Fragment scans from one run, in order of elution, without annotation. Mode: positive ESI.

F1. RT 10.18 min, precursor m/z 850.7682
MAJOR: [850.7709]
MINOR: [577.5059 576.5006 578.5135 552.4945 575.4980 551.4924 579.5162 550.4884 833.7398 553.4996 549.4827 574.4858 815.6654 799.6429 815.7457 548.4681 799.6132 604.5234 605.5445 604.5560 603.5361 554.4977 749.7438 569.4540 603.5115 580.5470 547.4708 815.7035 265.2444 848.0730]

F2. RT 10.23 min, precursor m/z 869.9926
MAJOR: [853.6924 184.0704 599.5013 591.6614 851.8512 782.6611 601.5212 591.6346 571.4775 551.5942 852.7339 590.6670]
MINOR: [581.5427 524.4750 573.4683 551.5063]

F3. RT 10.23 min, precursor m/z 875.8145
MAJOR: [577.5112 578.5151 576.5031 858.7545 602.5162 601.5098 575.4962 690.6475 603.5269 600.5081 604.5306 574.4911]
MINOR: [579.5275 580.5275 840.7438 599.5059 573.4888 872.9881 263.2320 264.2411]

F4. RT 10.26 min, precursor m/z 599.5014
MAJOR: [599.5067]
MINOR: [563.6330 597.5878 317.2404 543.4786 263.2362 525.4741]

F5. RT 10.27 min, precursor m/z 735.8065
MAJOR: [648.7041 735.8100]
MINOR: [88.1129]

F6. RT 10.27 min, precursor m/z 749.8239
MAJOR: [749.8140 648.7045 662.7191]
MINOR: [102.1280 732.7740 284.2945 340.3648]

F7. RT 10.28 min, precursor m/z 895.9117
MAJOR: [551.5040 827.7220 592.8309 860.6912 608.8757 594.8543 830.6813 593.8313 609.8564 88.1140 593.8550 623.5151 550.4610 607.8651 599.4902 599.5140 601.5222 827.6777]
MINOR: [623.4877 89.1157 611.8832 601.5013 892.8359 89.0713 836.6200 836.6526]

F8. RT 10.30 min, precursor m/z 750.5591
MAJOR: [750.5585 663.7205]
MINOR: [88.1127 662.7202 340.3562 361.2729 707.5109 284.2950 341.3670 648.6955 662.7476 649.7094 609.5250 649.7232]

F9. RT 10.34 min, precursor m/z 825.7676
MAJOR: [825.7653 551.4954 552.5001]
MINOR: [550.4922 553.5118 554.5131 579.5272 580.5290 525.4756 526.4814 578.5253 524.4742 549.4903 523.4758 577.5122 525.4994]

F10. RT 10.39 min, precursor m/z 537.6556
MAJOR: [535.9059 285.3350 284.3310]
MINOR: [535.7234]

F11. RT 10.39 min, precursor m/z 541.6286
MAJOR: [541.6305 537.6163]
MINOR: [535.8836 539.4871 284.3372 538.9573 538.5893 539.1334 285.3351 539.9150 539.3149 535.9147]

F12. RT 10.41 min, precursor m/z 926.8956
MAJOR: [536.6147 627.5361 629.5511 601.5202 909.7927]
MINOR: [605.5399 604.5353 599.5062 603.5372 626.5248]

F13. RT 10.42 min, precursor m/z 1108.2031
MAJOR: [1108.1953 536.6122]

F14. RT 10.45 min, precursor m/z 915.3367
MAJOR: [915.3376 611.8819 610.8752 612.8874]
MINOR: [613.8939 609.8698 614.8966]

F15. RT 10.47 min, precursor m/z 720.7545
MAJOR: [720.7563 664.6994]
MINOR: [605.5496 579.5358 674.7559 662.7181 536.6138 312.3303 351.2374 703.5228 702.7275 340.3570 352.2392]

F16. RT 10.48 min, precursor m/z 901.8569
MAJOR: [602.5214 604.5367 601.5182 603.5342 884.7802]
MINOR: [600.5079 599.5043 628.5382 866.7719 578.5225 606.5516 577.5189 339.2894 627.5366 898.9208 263.2364 265.2520 605.5510]

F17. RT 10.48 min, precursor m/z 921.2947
MAJOR: [921.3057]
MINOR: [615.8986 616.9024 614.8929 613.8859 602.5247 604.5413 603.5368 601.5211 918.3749 901.8091 617.9038]

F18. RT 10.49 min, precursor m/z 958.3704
MAJOR: [958.3755]
MINOR: [59.0618 955.3142 88.1135 102.1294 663.4642 673.5253 647.5029 955.7457 941.8075]

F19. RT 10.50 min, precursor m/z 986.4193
MAJOR: [986.4202]
MINOR: [88.1140 604.5327 926.5339 102.1246 104.0699 103.0888 184.0716 904.7161 89.1183]

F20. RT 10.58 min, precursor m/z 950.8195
MAJOR: [950.8254]
MINOR: [605.5561 603.5346 651.5391 933.7979 88.1123 882.7366 849.8047 577.5270 649.5217 623.5036 560.6064 89.1140 645.9353 882.7675 89.0733 311.2349 932.9254 649.5508 677.5527 884.7836 876.7912]

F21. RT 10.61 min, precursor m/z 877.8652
MAJOR: [578.5215 604.5386 577.5185 603.5346 576.5081]
MINOR: [580.5370 575.5049 860.7824 579.5341 606.5536 605.5527 265.2524 875.0012]

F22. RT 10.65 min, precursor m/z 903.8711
MAJOR: [604.5366 603.5330 602.5223 606.5516 601.5188 886.7952 605.5519]
MINOR: [630.5546 265.2524 576.5078 900.9327 868.7847 578.5220 339.2895 629.5518 575.5031]

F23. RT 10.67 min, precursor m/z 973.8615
MAJOR: [88.1129]
MINOR: [907.7726 356.3897 89.1173 357.3926 603.5356 89.0721 872.7148 885.7968 902.8265 956.8163]

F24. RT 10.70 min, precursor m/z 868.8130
MAJOR: [590.6572]
MINOR: [579.5615 567.5331 564.6436 593.5500 833.7187 581.5378 580.5325 594.5439 612.5416 683.6027 564.5376 207.9962 661.5957 595.5432 589.6516 573.4679]

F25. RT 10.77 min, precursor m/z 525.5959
MAJOR: [357.3904 329.3606 356.3894 328.3584]
MINOR: [371.4071 339.3826 370.4077 338.3799]

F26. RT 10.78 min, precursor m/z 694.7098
MAJOR: [579.5356 694.7172]
MINOR: [676.7014 379.3923 337.3456 323.3308 370.3563]

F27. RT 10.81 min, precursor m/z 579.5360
MAJOR: [301.1418 579.5374]

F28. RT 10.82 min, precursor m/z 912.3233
MAJOR: [912.3186]
MINOR: [607.8556 608.8547 609.8611 610.8828 627.5304 611.8858 895.8144 628.5325 629.5469 612.8843 566.5561 563.5438 567.5595 605.5454 565.5588 604.5313 626.5112 607.5746 606.5590 607.5520]

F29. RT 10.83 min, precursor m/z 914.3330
MAJOR: [914.3287 610.8710 609.8717]
MINOR: [611.8815 612.8807 613.8860 608.8622 613.9106 631.5613 614.8925 564.5434]

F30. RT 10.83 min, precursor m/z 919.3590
MAJOR: [919.3577 614.8967 613.8931]
MINOR: [619.5663 615.9009 620.5733 612.8848 603.5310]

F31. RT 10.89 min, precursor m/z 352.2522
MAJOR: [74.0978 352.2505]
MINOR: [88.1186 279.0977 59.0670]

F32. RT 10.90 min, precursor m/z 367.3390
MAJOR: [88.1130 89.1161]
MINOR: [367.3388 322.3066]

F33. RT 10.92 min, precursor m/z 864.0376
MAJOR: [564.5443 590.5611 563.5421 589.5529]
MINOR: [846.7966 578.5218 604.5394 566.5661 592.5756 577.5235 565.5609 603.5372]

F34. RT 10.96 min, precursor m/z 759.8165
MAJOR: [759.8130]
MINOR: [184.0735 590.6672 605.5433 741.7571 634.9394 661.6118 383.3592 605.5678 382.3481 185.0738 339.2871 717.7646 757.3784 597.5960 741.7917 381.3448 634.9067 384.3677]

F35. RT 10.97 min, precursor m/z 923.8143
MAJOR: [923.8054]
MINOR: [613.8954 641.5518 634.8766]

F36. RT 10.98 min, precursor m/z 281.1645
MAJOR: [151.0281 150.0263 149.0229]
MINOR: [281.1646 207.0914 206.0897 205.0872 123.0337 122.0317]

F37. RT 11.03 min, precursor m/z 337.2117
MAJOR: [59.0627 337.2123]
MINOR: [58.8942]

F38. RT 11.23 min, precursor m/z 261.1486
MAJOR: [98.9724 159.0300 160.9841 99.9820 98.9795 158.9267 140.9802 142.0366 200.0608]
MINOR: [158.9917 139.9956]

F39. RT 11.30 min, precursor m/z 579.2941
MAJOR: [301.1413]
MINOR: [579.2964]

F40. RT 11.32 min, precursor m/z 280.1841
MAJOR: [149.0232 150.0265]
MINOR: [206.0902 205.0866 121.0283 122.0319]

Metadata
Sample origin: Mus musculus
Sample: material: sciatic nerve; treatment: high-fat diet, diet reversed to control; time: 24 weeks of age; strain: C57BL/6
Title: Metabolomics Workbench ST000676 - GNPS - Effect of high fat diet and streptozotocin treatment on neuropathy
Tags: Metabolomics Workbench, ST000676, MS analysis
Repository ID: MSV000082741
